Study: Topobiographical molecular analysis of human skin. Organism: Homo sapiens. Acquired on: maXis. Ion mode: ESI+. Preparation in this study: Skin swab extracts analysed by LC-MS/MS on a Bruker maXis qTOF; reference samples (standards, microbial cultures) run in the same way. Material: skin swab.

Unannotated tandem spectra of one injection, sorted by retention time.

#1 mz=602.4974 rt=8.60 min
165.1636 [63.66],
173.1584 [60.60],
213.1679 [72.75],
227.2011 [100.00],
255.2285 [57.58],
256.1758 [72.75],
283.2566 [60.60],
297.2852 [63.66],
326.2118 [57.58],
407.7341 [63.66],
413.3778 [63.66],
428.3706 [60.60],
453.3522 [57.58],
521.4449 [60.60],
539.4257 [60.60],
557.2654 [57.58],
598.5435 [57.58],
599.5186 [39.40],
600.3427 [48.49],
600.3878 [54.56],
600.4886 [57.58]

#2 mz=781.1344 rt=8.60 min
110.8441 [53.67],
133.0872 [58.53],
166.0642 [58.53],
173.1554 [87.80],
175.1445 [53.67],
189.1429 [53.67],
231.1902 [100.00],
233.1746 [56.10],
243.0565 [53.67],
257.2174 [53.67],
309.2663 [68.30],
319.1513 [53.67],
331.1317 [53.67],
337.1052 [78.03],
351.2691 [58.53],
365.1382 [73.17],
371.2343 [58.53],
413.2656 [65.83],
414.2555 [60.96],
467.1628 [58.53],
527.1809 [53.67],
546.3743 [75.60],
596.4101 [56.10],
621.8854 [53.67],
768.1030 [65.83],
773.0314 [53.67],
778.5004 [78.03],
779.5174 [100.00]

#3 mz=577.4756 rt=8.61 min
115.1114 [72.04],
117.0918 [21.51],
141.1098 [24.73],
173.1549 [100.00],
195.0645 [23.66],
233.1747 [34.41],
269.7183 [22.58],
291.1082 [23.66],
298.7467 [23.66],
301.2148 [25.81],
320.2639 [21.51],
452.9459 [23.66],
463.3548 [26.88],
481.3639 [26.88],
544.4196 [23.66],
558.3782 [21.51],
560.4191 [25.81],
562.6993 [21.51],
568.1502 [23.66],
568.9308 [97.85],
569.4385 [96.77],
569.9481 [23.66],
570.9258 [24.73],
571.5578 [22.58],
574.4069 [30.11],
574.4808 [25.81],
575.4208 [29.03]

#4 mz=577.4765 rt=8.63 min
115.1134 [17.92],
117.0914 [19.94],
173.1528 [18.49],
185.1341 [7.52],
231.1941 [16.18],
232.1958 [8.09],
233.1724 [16.18],
234.1818 [7.23],
243.1713 [11.27],
255.1777 [6.94],
269.7228 [16.18],
278.7258 [6.94],
298.7735 [7.23],
328.2672 [13.88],
330.2418 [7.52],
359.9522 [7.23],
465.3247 [8.09],
472.8655 [7.80],
503.4836 [7.80],
568.9333 [100.00],
569.4366 [45.39],
569.9383 [24.86],
571.0829 [7.80],
571.4094 [20.52],
571.9000 [9.83],
574.4166 [8.38],
574.4767 [12.72],
575.4396 [8.09]

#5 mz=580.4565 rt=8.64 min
115.1118 [33.27],
117.0896 [15.33],
173.1548 [35.20],
214.1551 [8.85],
231.1962 [11.01],
233.1770 [14.91],
241.1995 [9.07],
243.1736 [8.64],
261.2026 [6.05],
269.7206 [10.37],
289.2379 [10.80],
298.7406 [14.04],
307.2579 [6.69],
310.2357 [6.69],
327.7619 [9.93],
359.2570 [6.05],
405.3179 [8.43],
568.9337 [38.67],
569.4338 [43.86],
569.9379 [28.73],
571.4082 [27.87],
571.9094 [19.01],
572.4181 [14.48],
577.3923 [8.21],
577.4454 [100.00],
577.9493 [87.07],
578.4504 [42.56],
578.9521 [18.79]

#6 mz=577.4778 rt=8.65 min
115.1118 [17.67],
117.0908 [21.56],
173.1529 [29.49],
175.1311 [24.40],
231.1978 [16.77],
232.1949 [5.99],
233.1764 [17.52],
251.1848 [5.99],
269.7204 [16.62],
272.1919 [13.02],
289.2425 [10.33],
291.2119 [8.38],
298.7414 [10.78],
299.2361 [8.83],
309.2226 [5.54],
319.7519 [5.69],
328.2661 [7.04],
356.7848 [6.59],
357.2817 [5.84],
414.8244 [6.59],
568.9330 [100.00],
569.4360 [78.14],
569.9350 [30.40],
570.4415 [10.18],
571.4128 [26.95],
571.9147 [12.13],
572.4133 [9.29],
575.3939 [5.84]

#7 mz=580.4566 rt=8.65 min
115.1119 [16.31],
117.0906 [13.68],
173.1547 [21.02],
175.1318 [9.74],
176.1326 [4.27],
214.1538 [9.85],
231.1979 [8.21],
233.1745 [8.10],
243.1752 [4.60],
269.7176 [10.73],
298.7386 [5.58],
307.2466 [4.71],
327.7599 [4.49],
356.7804 [5.47],
463.3537 [4.16],
568.9321 [45.10],
569.4323 [43.68],
569.9359 [27.14],
570.4432 [7.22],
570.9458 [4.38],
571.4113 [29.00],
571.9146 [11.38],
572.4130 [8.10],
577.4476 [100.00],
577.9495 [80.80],
578.4492 [43.46],
578.7835 [5.04],
578.9503 [11.60]

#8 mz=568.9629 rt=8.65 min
115.1121 [38.96],
116.1129 [28.58],
117.0914 [24.04],
173.1541 [100.00],
174.1530 [30.52],
175.1336 [27.27],
185.1341 [28.58],
214.1595 [18.83],
231.1928 [44.81],
232.1988 [26.63],
233.1739 [63.00],
243.1729 [24.04],
261.7090 [30.52],
269.7173 [68.19],
270.7198 [21.44],
272.1978 [25.98],
289.2363 [42.23],
291.2174 [28.58],
298.7401 [42.23],
299.2396 [33.77],
328.2670 [31.83],
328.7555 [28.58],
347.2798 [41.58],
371.2400 [24.67],
385.8008 [23.38],
406.3260 [21.44],
415.3236 [24.04],
483.3723 [20.13]

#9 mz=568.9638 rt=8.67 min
115.1109 [47.07],
117.0906 [28.83],
173.1527 [100.00],
174.1586 [22.26],
175.1314 [22.62],
214.1560 [15.33],
227.1281 [16.43],
231.1983 [28.09],
232.1835 [14.23],
233.1749 [23.00],
243.1734 [14.97],
251.1791 [22.26],
269.7186 [55.47],
270.2180 [14.97],
289.2396 [21.53],
290.2406 [10.59],
298.7404 [44.89],
299.2419 [21.53],
301.2170 [19.34],
309.2267 [19.71],
327.7604 [29.56],
328.2680 [24.44],
348.2810 [12.78],
349.2563 [16.43],
405.3160 [16.79],
445.3064 [12.78],
483.3614 [11.68],
566.4165 [11.68]

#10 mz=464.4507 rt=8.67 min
107.9661 [6.90],
117.0899 [6.90],
133.0854 [10.97],
135.0994 [5.96],
137.0917 [6.90],
141.1603 [6.90],
155.1485 [6.59],
170.9941 [6.90],
177.1092 [9.09],
183.2158 [6.59],
195.1231 [37.94],
196.1351 [8.15],
196.9992 [5.96],
197.2257 [10.35],
213.2261 [5.96],
239.1422 [6.27],
313.3093 [7.21],
341.3404 [10.35],
342.3686 [5.96],
352.8062 [6.27],
421.3531 [6.90],
447.4009 [100.00],
448.4128 [15.99],
449.3694 [6.90],
449.4184 [10.66]

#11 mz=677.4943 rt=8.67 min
117.0932 [41.00],
135.1216 [36.06],
166.0925 [45.91],
177.0877 [36.06],
232.1201 [36.06],
233.1693 [37.70],
254.1402 [41.00],
305.1488 [45.91],
323.2491 [41.00],
337.1049 [57.40],
338.1055 [57.40],
342.3097 [36.06],
343.8195 [39.33],
350.3086 [36.06],
365.1331 [100.00],
366.1374 [93.46],
391.2441 [41.00],
398.8151 [37.70],
495.2582 [37.70],
498.3797 [36.06],
505.3366 [37.70],
550.0381 [36.06],
564.3798 [41.00],
593.3916 [36.06],
639.4670 [44.27],
663.4556 [37.70],
674.4348 [41.00],
674.4943 [60.67]

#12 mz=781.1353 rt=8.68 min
115.1127 [57.69],
116.0853 [23.08],
117.0910 [39.42],
124.0820 [25.00],
173.1518 [91.33],
175.1326 [67.28],
191.1251 [24.03],
198.1590 [23.08],
227.2001 [27.87],
231.1948 [39.42],
233.1675 [31.72],
291.2111 [23.08],
359.1341 [24.03],
365.1350 [100.00],
408.2403 [23.08],
422.3650 [25.00],
430.1091 [24.03],
582.4130 [25.00],
615.4177 [29.80],
714.3096 [26.92],
744.4567 [30.77],
772.5586 [25.95],
772.6007 [32.69],
775.5585 [29.80],
777.5610 [30.77],
778.5338 [45.17],
779.4012 [25.95],
779.5522 [31.72]

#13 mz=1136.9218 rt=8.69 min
101.0985 [60.56],
115.1119 [100.00],
117.0923 [42.13],
173.1522 [55.28],
231.1949 [60.56],
249.2042 [52.66],
261.0773 [52.66],
291.2250 [57.90],
330.7520 [57.90],
347.2828 [39.48],
353.0600 [50.00],
423.3694 [50.00],
449.2554 [50.00],
839.1336 [55.28],
934.0356 [50.00],
998.5228 [50.00]

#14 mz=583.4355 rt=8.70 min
173.1528 [9.14],
214.1561 [11.30],
241.1243 [4.03],
243.1760 [7.87],
301.2182 [4.03],
571.4092 [10.28],
571.9123 [14.00],
572.4119 [8.60],
572.9195 [4.63],
579.9250 [47.44],
580.4260 [100.00],
580.9282 [63.77],
581.4283 [26.80],
581.9269 [7.57]

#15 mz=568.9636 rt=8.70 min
115.1114 [24.95],
116.1157 [6.06],
117.0900 [13.97],
173.1537 [100.00],
174.1575 [11.91],
175.1312 [14.89],
214.1539 [19.61],
231.1952 [38.52],
232.1969 [6.37],
233.1745 [21.66],
241.1984 [13.76],
243.1751 [20.44],
251.1855 [6.57],
269.7186 [37.79],
270.2186 [13.04],
272.1987 [10.57],
272.6992 [6.27],
289.2374 [14.58],
298.7411 [21.87],
299.2424 [8.32],
301.2182 [7.80],
301.7186 [6.37],
327.7594 [15.10],
328.2652 [11.71],
356.7827 [6.88],
552.5020 [13.04],
553.4959 [7.19],
560.9195 [7.19]

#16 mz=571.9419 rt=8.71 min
115.1118 [40.67],
117.0911 [18.20],
173.1532 [100.00],
174.1548 [22.69],
175.1339 [12.59],
214.1547 [29.22],
231.1946 [33.72],
232.2005 [12.36],
233.1716 [23.60],
234.1800 [13.71],
241.1997 [15.50],
243.1720 [22.24],
251.1846 [9.66],
269.7224 [21.12],
270.2183 [10.78],
270.7191 [11.69],
272.1998 [16.86],
289.2372 [14.16],
299.2420 [12.13],
371.2469 [11.01],
405.3225 [9.22],
485.3456 [11.24],
503.3528 [10.11],
552.4995 [24.27],
568.9329 [52.59],
569.4382 [50.59],
569.9361 [40.89],
570.4408 [17.75]

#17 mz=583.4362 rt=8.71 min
113.1332 [4.18],
115.1125 [9.45],
117.0901 [9.01],
155.1038 [5.61],
173.1522 [20.66],
214.1524 [12.52],
215.1580 [4.61],
231.1941 [8.79],
243.1744 [9.01],
272.1974 [5.82],
273.1965 [4.06],
293.2068 [5.93],
301.2187 [10.77],
301.7251 [4.72],
330.2384 [8.02],
359.7640 [4.84],
371.2430 [4.51],
429.2822 [5.61],
543.3808 [4.72],
571.4122 [14.83],
571.9106 [14.18],
572.4153 [16.15],
572.9183 [5.93],
579.9258 [100.00],
580.4265 [99.81],
580.9296 [73.93],
581.4295 [39.01],
581.9335 [11.21]

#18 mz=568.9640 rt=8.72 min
115.0771 [9.94],
115.1113 [30.31],
116.1131 [11.10],
117.0904 [24.02],
173.1539 [100.00],
174.1538 [16.40],
175.1345 [14.24],
185.1379 [7.45],
214.1547 [21.03],
231.1956 [45.55],
232.1934 [9.44],
233.1744 [37.75],
241.2016 [10.43],
243.1768 [15.40],
269.7193 [36.42],
270.2154 [13.74],
272.1990 [17.06],
289.2379 [18.87],
290.2415 [12.75],
291.2135 [10.60],
298.7371 [32.13],
301.2182 [10.93],
327.7582 [20.53],
328.2661 [9.77],
328.7610 [7.62],
359.2584 [9.77],
405.3217 [11.76],
552.4952 [20.70]

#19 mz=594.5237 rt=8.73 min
99.0540 [12.76],
115.1138 [11.74],
141.1248 [10.71],
166.0950 [11.22],
171.0172 [11.22],
171.1372 [100.00],
173.1518 [17.86],
199.1341 [11.22],
227.2010 [31.11],
227.2329 [12.24],
228.1780 [11.22],
228.2019 [11.74],
231.1958 [24.49],
233.1843 [13.26],
258.2452 [11.22],
269.2680 [11.22],
283.2716 [11.22],
294.3261 [10.71],
303.1884 [11.74],
303.2213 [12.24],
331.1825 [10.71],
334.7668 [12.24],
349.7022 [11.74],
549.4134 [12.76],
578.5139 [12.24],
591.4116 [13.26],
591.4590 [17.34],
592.4910 [56.11]

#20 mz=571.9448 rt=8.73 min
115.1112 [26.83],
117.0910 [42.92],
173.1533 [94.24],
174.1561 [13.42],
175.1319 [32.18],
185.1341 [13.02],
214.1555 [13.79],
231.1943 [32.18],
232.2032 [13.02],
233.1771 [25.66],
251.1907 [18.01],
269.7175 [41.38],
270.7170 [14.56],
272.1990 [27.98],
291.2150 [13.79],
299.2135 [12.65],
301.2222 [15.32],
308.2462 [17.63],
328.2624 [16.48],
356.7860 [15.32],
463.3592 [12.26],
480.3875 [17.24],
552.4969 [16.86],
553.5051 [18.77],
568.9316 [41.38],
569.4348 [100.00],
569.9376 [22.61],
570.4397 [12.65]

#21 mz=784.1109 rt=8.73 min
115.1115 [15.91],
117.0889 [7.28],
118.0967 [6.94],
173.1542 [25.38],
175.1325 [5.42],
195.1507 [5.08],
227.2009 [22.84],
231.1952 [9.31],
233.1752 [5.75],
255.2305 [8.80],
289.2390 [8.97],
291.2240 [5.42],
298.7391 [8.29],
299.2472 [7.11],
365.1349 [51.80],
366.1394 [25.72],
598.4659 [5.58],
774.5613 [6.26],
775.4935 [5.92],
780.5910 [41.47],
781.0927 [100.00],
781.4672 [5.58],
781.5942 [81.57],
781.8569 [6.09],
782.0909 [31.65],
782.4185 [5.92],
782.5176 [5.75],
782.5913 [15.40]

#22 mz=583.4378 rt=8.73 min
115.1105 [4.72],
173.1545 [9.13],
214.1536 [5.98],
243.1776 [5.77],
272.1959 [9.55],
272.6984 [6.30],
311.2257 [4.09],
571.4102 [9.76],
571.9138 [10.18],
572.4170 [6.82],
579.9257 [47.53],
580.4279 [100.00],
580.9280 [48.16],
581.4291 [19.42],
581.9282 [8.39]

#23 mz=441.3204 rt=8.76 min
100.1154 [32.00],
109.1032 [25.34],
123.1211 [29.35],
141.1059 [25.34],
145.1278 [25.34],
146.1066 [25.34],
166.1309 [29.35],
175.0163 [100.00],
187.9418 [25.34],
299.1791 [46.66],
307.2608 [23.99],
308.2656 [28.00],
315.1629 [55.99],
356.1525 [25.34],
369.1650 [29.35],
399.2986 [21.33],
405.2370 [30.67],
439.1811 [20.00],
439.2788 [18.66],
439.3488 [49.32]

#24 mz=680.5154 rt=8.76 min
115.0733 [5.76],
117.0878 [5.76],
157.1284 [6.22],
161.0957 [5.53],
199.1724 [8.53],
227.2092 [6.45],
260.9328 [5.53],
261.1082 [7.84],
307.1107 [8.06],
327.0781 [46.78],
328.0866 [8.29],
338.1016 [6.45],
365.1364 [12.67],
383.1389 [61.52],
384.1416 [22.12],
436.8063 [5.76],
438.3285 [5.76],
439.2019 [41.02],
440.2064 [23.27],
495.2643 [15.21],
496.2717 [11.98],
607.4001 [15.89],
608.3873 [9.22],
663.4517 [100.00],
664.4577 [59.67],
665.4567 [13.83],
666.4915 [6.22],
677.4750 [9.91]

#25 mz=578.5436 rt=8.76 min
101.0945 [20.46],
115.1120 [61.77],
117.0894 [28.96],
121.0913 [17.76],
173.1527 [100.00],
175.1323 [19.69],
185.1336 [26.25],
214.1549 [50.98],
227.2003 [42.09],
231.1949 [71.83],
233.1748 [44.02],
234.1793 [14.67],
243.1759 [27.42],
243.2075 [14.28],
244.2185 [15.06],
249.2070 [13.90],
260.2368 [25.49],
269.7196 [15.06],
289.2382 [23.17],
300.2864 [18.92],
327.7628 [16.60],
396.3473 [15.44],
429.2880 [17.37],
485.3572 [16.99],
560.5036 [72.95],
561.5059 [18.15],
568.9332 [23.55],
571.4095 [28.96]

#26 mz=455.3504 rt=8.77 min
91.0533 [10.04],
139.1080 [10.88],
140.1087 [8.37],
163.1488 [8.79],
174.1068 [8.37],
175.0164 [100.00],
176.0209 [8.79],
183.1377 [9.20],
193.0275 [9.20],
197.0606 [7.95],
207.1759 [11.71],
239.1453 [7.95],
315.1689 [20.92],
315.2670 [7.95],
316.1764 [7.53],
363.3071 [7.95],
369.2872 [8.79],
389.2388 [9.20],
413.1853 [6.70],
413.2568 [8.79],
414.1828 [7.95],
414.2867 [7.95],
417.3120 [5.44],
453.3693 [7.95]

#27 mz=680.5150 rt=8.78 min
117.0899 [4.21],
199.1684 [4.73],
227.2010 [8.84],
251.0464 [5.65],
327.0754 [28.15],
328.0807 [7.20],
337.1026 [5.86],
365.1369 [14.60],
383.1390 [44.41],
384.1436 [9.56],
385.1482 [5.14],
439.2002 [34.33],
440.2085 [15.83],
495.2664 [14.39],
607.3956 [12.84],
608.4012 [5.04],
609.3999 [4.01],
663.4529 [100.00],
664.4549 [48.19],
665.4542 [22.40]

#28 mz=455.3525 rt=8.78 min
109.1011 [6.56],
135.0762 [5.74],
135.1155 [5.74],
143.0753 [5.74],
151.0917 [5.19],
165.1253 [5.74],
173.0355 [10.11],
175.0150 [100.00],
176.0154 [7.92],
193.0252 [12.02],
203.1492 [6.01],
299.1722 [5.74],
311.2975 [5.74],
315.1641 [9.01],
366.4120 [5.19],
415.2935 [4.64],
416.2042 [6.29],
425.2626 [5.74],
453.5047 [5.74]

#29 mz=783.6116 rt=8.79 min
115.1131 [5.73],
117.0895 [14.00],
173.1531 [12.06],
175.1357 [4.54],
231.1952 [4.84],
233.1816 [4.84],
365.1350 [50.54],
366.1370 [9.23],
780.5947 [60.45],
781.0955 [100.00],
781.5954 [38.21],
782.0959 [21.96]

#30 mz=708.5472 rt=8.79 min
100.1174 [11.00],
119.0892 [10.53],
143.1062 [11.48],
200.1228 [11.48],
282.9571 [11.00],
298.7288 [11.00],
310.2797 [16.27],
327.0778 [30.63],
365.1382 [46.42],
383.1408 [100.00],
384.1417 [58.38],
387.3409 [11.00],
439.1529 [11.00],
439.2021 [77.02],
440.2055 [32.55],
495.2695 [59.34],
496.1849 [11.00],
496.2738 [19.14],
607.4061 [24.88],
608.3881 [15.79],
662.3557 [11.48],
663.4551 [97.61],
664.4517 [49.27],
665.4544 [18.18],
666.4621 [13.87],
693.0455 [11.00],
705.4718 [12.92],
706.5071 [14.35]

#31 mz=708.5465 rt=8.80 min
203.1210 [8.31],
241.1942 [7.27],
243.1682 [8.31],
255.0856 [8.65],
291.2304 [7.61],
299.2480 [8.65],
307.1046 [7.96],
315.1893 [7.96],
327.0787 [29.08],
328.0816 [10.03],
329.3037 [7.96],
365.1373 [25.27],
383.1401 [73.68],
384.1468 [19.03],
439.2031 [100.00],
440.2071 [45.34],
441.2083 [10.38],
495.2629 [22.84],
496.2709 [15.58],
536.3458 [8.65],
607.3870 [19.73],
608.3959 [21.80],
623.4137 [9.00],
663.4556 [71.63],
664.4565 [39.11],
665.4651 [8.31],
706.1553 [8.65],
706.6097 [10.38]

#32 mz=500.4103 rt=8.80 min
133.0964 [6.71],
141.1626 [6.38],
175.0160 [100.00],
176.0203 [12.41],
177.0177 [6.38],
221.1396 [7.05],
276.1528 [6.71],
282.2887 [7.72],
284.2730 [6.38],
315.1715 [12.41],
316.1781 [16.44],
363.3625 [7.39],
419.3693 [8.39],
442.3017 [6.04],
455.3239 [20.47],
456.3434 [6.71],
498.3841 [5.37]

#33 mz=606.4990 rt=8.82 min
115.1152 [23.12],
119.0862 [13.07],
159.1360 [15.08],
173.1541 [48.75],
185.1125 [12.57],
231.1962 [42.73],
240.2411 [12.06],
241.1981 [20.61],
263.1921 [13.57],
269.7202 [19.09],
269.7609 [13.07],
270.2215 [13.07],
272.1991 [17.09],
298.7344 [19.60],
299.2445 [12.06],
301.7224 [24.12],
307.1861 [14.57],
386.2970 [13.07],
521.2182 [11.56],
560.3534 [12.06],
597.9559 [100.00],
598.4544 [93.99],
598.9620 [34.19],
600.4326 [33.66],
600.9313 [35.18],
601.4323 [15.58],
603.4028 [22.11]

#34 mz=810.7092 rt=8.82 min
124.0776 [8.70],
127.1526 [9.06],
145.1235 [100.00],
167.1061 [8.33],
169.0676 [9.42],
177.0891 [7.97],
210.9243 [7.97],
217.1795 [23.19],
233.0904 [9.42],
270.9737 [9.06],
275.1922 [7.97],
283.2643 [22.11],
289.2372 [64.84],
290.2442 [24.63],
331.9681 [9.06],
361.2940 [16.66],
383.1305 [8.70],
433.3530 [23.19],
505.4061 [9.42],
506.4062 [14.14],
577.4881 [9.42],
651.5375 [9.78],
765.7854 [8.33],
793.6396 [28.61],
794.6449 [22.46],
808.5707 [9.06],
808.6822 [8.70],
808.9102 [9.06]

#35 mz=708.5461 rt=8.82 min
95.0857 [8.15],
128.0914 [8.89],
147.1157 [8.52],
243.8197 [8.15],
261.1223 [9.26],
280.9042 [8.89],
283.2583 [8.15],
307.1149 [8.52],
311.2906 [9.63],
327.0793 [17.41],
365.1402 [31.47],
365.2751 [7.78],
383.1402 [70.36],
384.1417 [20.74],
392.3539 [8.15],
395.3723 [8.52],
439.2040 [79.64],
440.2047 [25.56],
495.2655 [41.11],
496.2674 [18.88],
551.3286 [11.11],
607.3893 [18.15],
608.3934 [10.00],
663.4534 [100.00],
664.4573 [52.59],
665.4620 [12.96],
676.5430 [8.15],
705.5163 [8.15]

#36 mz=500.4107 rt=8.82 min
105.0404 [4.61],
157.0052 [4.61],
157.1060 [5.34],
175.0155 [100.00],
176.0200 [17.71],
177.0235 [4.86],
177.0900 [8.25],
193.0263 [5.10],
243.9439 [4.61],
315.1709 [37.62],
316.1757 [8.50],
419.3691 [6.07],
442.2959 [4.61],
455.3233 [13.35],
456.3271 [7.28],
457.1193 [5.34],
461.3543 [4.61]

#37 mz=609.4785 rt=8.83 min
115.1128 [7.35],
117.0921 [9.09],
173.1538 [16.44],
175.1346 [8.74],
231.1926 [12.42],
233.1760 [5.25],
269.7202 [8.04],
272.1959 [5.07],
298.7303 [5.07],
301.2210 [8.04],
369.2589 [5.07],
388.2728 [4.90],
423.3632 [9.27],
429.2807 [5.59],
594.5518 [5.07],
597.9572 [42.15],
598.4545 [24.31],
598.5535 [7.35],
598.9610 [21.16],
599.4418 [5.07],
600.4320 [9.27],
601.4401 [6.64],
606.4656 [62.42],
606.6932 [8.04],
606.9692 [100.00],
607.3504 [7.87],
607.4671 [54.37],
607.9676 [24.14]

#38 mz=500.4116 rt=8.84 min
105.0322 [5.50],
175.0159 [100.00],
176.0193 [16.32],
193.0266 [4.36],
210.1483 [4.36],
269.8752 [4.36],
315.1740 [30.93],
316.1775 [13.85],
317.1732 [5.31],
359.2133 [4.17],
363.3588 [4.17],
455.3257 [16.32],
457.3106 [4.36]

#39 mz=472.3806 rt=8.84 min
141.1626 [5.65],
143.1039 [4.60],
175.0157 [100.00],
175.0499 [4.81],
176.0191 [4.39],
179.1428 [5.02],
193.0272 [8.37],
194.0386 [4.39],
249.0662 [5.23],
277.1433 [4.18],
315.1713 [33.89],
334.1342 [4.18],
340.7225 [5.86],
416.3220 [4.18],
453.4329 [4.39],
455.3283 [10.88],
456.3401 [4.81]

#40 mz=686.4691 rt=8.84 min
123.1183 [80.02],
133.0964 [57.14],
137.0940 [57.14],
137.1313 [54.28],
161.1185 [71.45],
193.1368 [54.28],
213.1535 [68.55],
213.1855 [80.02],
226.9484 [59.99],
227.1251 [54.28],
235.1702 [82.87],
241.2714 [71.45],
252.0511 [57.14],
267.1581 [100.00],
273.1709 [62.85],
281.2475 [59.99],
326.1842 [59.99],
329.2605 [59.99],
357.2866 [57.14],
463.2138 [74.31],
496.3711 [71.45],
625.4109 [65.70],
647.4841 [57.14],
665.4587 [57.14],
666.4653 [71.45],
679.4421 [59.99],
683.4591 [74.31],
683.5682 [71.45]

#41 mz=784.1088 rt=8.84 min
115.1106 [10.88],
117.0907 [7.69],
173.1522 [21.75],
231.1941 [4.72],
291.2188 [4.50],
365.1359 [100.00],
366.1398 [20.65],
367.1446 [4.61],
441.2963 [8.57],
442.2935 [4.50],
737.4995 [4.39],
772.5798 [6.37],
773.5737 [6.59],
780.4498 [4.50],
780.5944 [52.44],
781.0933 [95.51],
781.5946 [82.18],
782.0930 [18.90],
782.5937 [10.55]

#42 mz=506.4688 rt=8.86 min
98.9848 [4.75],
106.0719 [6.00],
109.0991 [4.75],
112.1205 [5.50],
133.0850 [9.00],
151.1113 [4.75],
161.1135 [4.75],
171.1383 [100.00],
172.1408 [9.00],
177.1130 [4.75],
185.1579 [13.50],
186.1582 [8.00],
197.0607 [5.00],
199.1692 [10.50],
214.1853 [5.75],
225.1102 [5.50],
227.1991 [26.76],
228.2027 [5.50],
238.1349 [5.75],
251.0437 [4.75],
254.2449 [5.25],
262.2609 [6.00],
313.2335 [4.75],
363.3134 [7.75],
411.3434 [5.00],
441.2882 [8.25],
489.3490 [7.75],
489.4078 [13.50]

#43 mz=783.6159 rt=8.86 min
115.1104 [12.46],
117.0897 [11.84],
173.1537 [17.03],
175.1312 [6.75],
231.1951 [6.34],
233.1763 [8.10],
269.7223 [5.19],
309.2806 [6.02],
365.1368 [87.94],
366.1397 [21.91],
429.2840 [5.50],
487.3284 [4.15],
772.0690 [4.78],
780.5952 [85.35],
781.0936 [100.00],
781.4374 [4.05],
781.5947 [56.88],
782.0911 [21.50]

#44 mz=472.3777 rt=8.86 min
95.0508 [4.14],
141.1616 [4.32],
149.0290 [4.14],
175.0160 [100.00],
177.0170 [4.14],
193.0255 [10.61],
213.1158 [4.14],
315.1716 [45.68],
333.1778 [5.40],
455.3283 [17.26]

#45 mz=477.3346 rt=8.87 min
113.0571 [41.80],
125.0956 [32.72],
133.0873 [41.80],
149.0217 [43.66],
175.0142 [40.01],
176.0157 [61.82],
177.0204 [34.55],
177.0892 [45.47],
227.2001 [49.09],
257.1858 [34.55],
261.1256 [40.01],
273.2268 [34.55],
277.1492 [32.72],
305.8322 [40.01],
337.1522 [100.00],
435.3611 [32.72],
445.2698 [41.80],
458.4211 [34.55],
463.4172 [25.45]

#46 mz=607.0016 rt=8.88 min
115.0753 [4.69],
115.1121 [28.18],
117.0907 [25.97],
173.1534 [42.30],
175.1340 [4.85],
231.1939 [12.52],
232.1952 [4.19],
233.1742 [13.13],
243.1752 [5.57],
269.7187 [13.29],
270.2168 [4.30],
272.1991 [7.61],
289.2363 [6.95],
291.2186 [6.01],
298.7395 [10.76],
301.2199 [5.02],
327.7631 [12.02],
347.2796 [4.97],
356.7804 [6.23],
429.2792 [5.63],
597.9545 [100.00],
598.4567 [66.02],
598.9578 [22.89],
599.4617 [10.20],
599.9573 [4.14],
600.4323 [18.64],
600.9349 [9.60],
601.4404 [5.40]

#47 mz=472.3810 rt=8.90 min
125.1341 [4.59],
149.0224 [8.78],
157.0065 [8.18],
175.0158 [100.00],
176.0195 [8.18],
193.0268 [13.98],
277.1450 [4.19],
315.1734 [25.34],
345.1039 [4.39],
393.3629 [4.19],
414.3815 [4.19],
455.3263 [14.97],
455.3813 [4.19],
456.3384 [5.99]

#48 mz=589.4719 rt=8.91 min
109.1054 [12.04],
115.1111 [21.17],
142.1234 [10.38],
173.1535 [100.00],
175.1329 [27.81],
177.1114 [11.21],
218.2695 [10.79],
231.1977 [26.98],
232.1983 [24.90],
233.1749 [55.18],
255.2262 [14.94],
260.1404 [10.79],
262.2514 [10.79],
291.2145 [34.03],
292.2185 [14.11],
324.8932 [14.11],
335.2196 [12.87],
349.2607 [11.62],
353.2285 [14.53],
407.2989 [16.19],
523.3800 [12.45],
534.4556 [11.62],
586.1027 [31.54],
586.4341 [15.36],
586.9029 [14.11],
587.3199 [29.88],
587.4133 [44.82],
587.7544 [20.34]

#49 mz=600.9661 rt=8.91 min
115.1117 [37.87],
117.0912 [17.87],
173.1547 [72.27],
174.1583 [19.47],
214.1560 [34.94],
231.1945 [52.00],
233.1750 [27.47],
241.1985 [11.73],
243.1772 [25.61],
269.7195 [17.87],
270.2215 [25.07],
272.1981 [34.40],
289.2360 [12.81],
298.7412 [52.00],
299.2412 [18.40],
301.2182 [25.85],
301.7214 [16.80],
327.7628 [11.20],
347.2797 [16.27],
356.7808 [12.54],
359.2580 [16.80],
369.2568 [14.93],
394.8193 [13.60],
405.3216 [16.53],
597.9564 [97.07],
598.4552 [100.00],
598.9598 [51.46],
599.4544 [18.93]

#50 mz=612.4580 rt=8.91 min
115.1107 [5.50],
117.0917 [4.29],
173.1534 [10.85],
214.1557 [6.81],
231.1958 [5.60],
243.1764 [4.64],
272.1953 [6.31],
600.4355 [8.43],
600.9348 [10.60],
601.4304 [7.62],
608.9482 [83.87],
609.4483 [100.00],
609.9508 [69.91],
610.4472 [22.11],
610.9525 [10.95]

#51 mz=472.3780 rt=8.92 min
91.0524 [4.34],
122.9971 [4.34],
149.0242 [8.89],
149.1310 [4.77],
153.0557 [4.99],
154.9901 [4.12],
157.0062 [4.56],
171.1318 [4.12],
175.0158 [100.00],
176.0173 [10.63],
179.1776 [5.42],
193.0253 [6.94],
257.1826 [4.56],
272.2157 [5.42],
275.2584 [4.34],
289.2898 [5.21],
313.1598 [4.34],
313.2583 [4.34],
315.1738 [27.12],
316.1752 [4.12],
333.1848 [4.34],
343.1381 [5.64],
429.3751 [14.10],
430.3758 [9.55],
447.3784 [4.12],
455.3270 [28.86],
456.3359 [7.81],
461.7989 [4.99]
